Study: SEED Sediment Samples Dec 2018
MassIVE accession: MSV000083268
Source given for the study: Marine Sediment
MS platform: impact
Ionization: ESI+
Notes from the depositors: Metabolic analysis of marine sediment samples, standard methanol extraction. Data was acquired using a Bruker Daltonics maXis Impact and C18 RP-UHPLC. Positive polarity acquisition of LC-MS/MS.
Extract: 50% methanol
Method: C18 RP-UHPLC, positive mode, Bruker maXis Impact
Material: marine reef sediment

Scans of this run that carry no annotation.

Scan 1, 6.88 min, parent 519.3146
minor: [133.085	227.201	228.203]
major: [519.314]

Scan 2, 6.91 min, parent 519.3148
minor: [89.059	177.113	227.200	228.204	239.131	257.144	275.153	277.093	409.243	409.750	453.272	453.778	516.803	517.371]
major: [519.315]

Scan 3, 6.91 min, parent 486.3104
minor: [333.188	453.277	453.774]
major: [227.201	228.204]

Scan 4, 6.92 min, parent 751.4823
minor: [751.850	751.944]
major: [751.483]

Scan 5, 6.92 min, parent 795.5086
minor: [795.885]
major: [795.509]

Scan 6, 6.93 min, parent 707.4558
minor: [707.812	707.904]
major: [707.457]

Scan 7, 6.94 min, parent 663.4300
minor: [463.252]
major: [663.431]

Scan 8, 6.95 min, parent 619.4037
minor: [419.226]
major: [619.404]

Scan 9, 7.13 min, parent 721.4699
minor: [226.949]
major: [721.471]

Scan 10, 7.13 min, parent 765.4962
minor: [226.949	307.274	368.885	723.427	763.452	763.508]
major: [765.495]

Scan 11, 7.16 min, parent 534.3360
minor: [262.922	531.821]
major: [531.350	532.351	534.337]

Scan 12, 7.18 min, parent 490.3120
minor: [80.949	90.977	106.038	265.083	487.329	488.322]
major: [490.311]

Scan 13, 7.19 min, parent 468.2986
minor: [128.955]
major: [468.297]

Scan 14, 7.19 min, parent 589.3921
minor: [248.885	262.925	587.359]
major: [589.392]

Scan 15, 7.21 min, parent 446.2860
minor: [443.302	444.335]
major: [446.284]

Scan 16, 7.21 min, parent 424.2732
minor: [324.327]
major: [424.273]

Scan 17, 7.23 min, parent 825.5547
minor: [226.950	693.464	738.107	782.135	782.456	782.804]
major: [825.554]

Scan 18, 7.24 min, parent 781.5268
minor: [158.961	226.952	378.920	738.096	738.431	738.769	739.106]
major: [781.531]

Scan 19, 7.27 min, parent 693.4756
minor: [89.058	158.966	216.920	226.953	288.919	307.262	650.380	650.721	690.399	690.445]
major: [693.477]

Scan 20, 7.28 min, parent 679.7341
minor: [200.951	216.925	307.265	677.347]
major: [677.445	679.734]

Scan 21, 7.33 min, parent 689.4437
minor: [158.966	216.922	226.950	307.265	407.226	621.020	664.722	665.059	665.405	687.424]
major: [689.446]

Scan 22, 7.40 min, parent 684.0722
minor: [216.920	226.952	304.920	640.044	640.715	680.403]
major: [640.381	684.070]

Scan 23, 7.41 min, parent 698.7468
minor: [158.962	226.951	232.907	307.267	654.714	655.377	696.435]
major: [698.746]

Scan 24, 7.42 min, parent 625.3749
minor: [477.990	540.006]
major: [622.030	623.031]

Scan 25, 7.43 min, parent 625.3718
minor: [477.991	540.008	625.371]
major: [622.029	623.033]

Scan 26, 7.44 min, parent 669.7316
minor: [80.948	133.086	200.953	216.922	226.950	262.922	307.258	622.026	626.039	667.404]
major: [625.369	625.706	669.728]

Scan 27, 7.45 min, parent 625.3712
minor: [477.989	540.006	558.017	625.371]
major: [622.029	623.032]

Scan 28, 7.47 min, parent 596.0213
minor: [89.060	177.113	200.952	307.263	308.264	437.241	525.288	551.994	552.325	558.835	581.325	592.851	593.343]
major: [596.018]

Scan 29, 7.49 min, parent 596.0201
minor: [89.059	200.953	227.204	307.262	493.263	525.284	551.991	552.328	552.660	558.838	581.685	592.865	594.027	594.340]
major: [596.019]

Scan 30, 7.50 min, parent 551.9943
minor: [81.072	95.084	218.919	307.263	481.262	514.822	525.290	537.287	548.828]
major: [551.992]
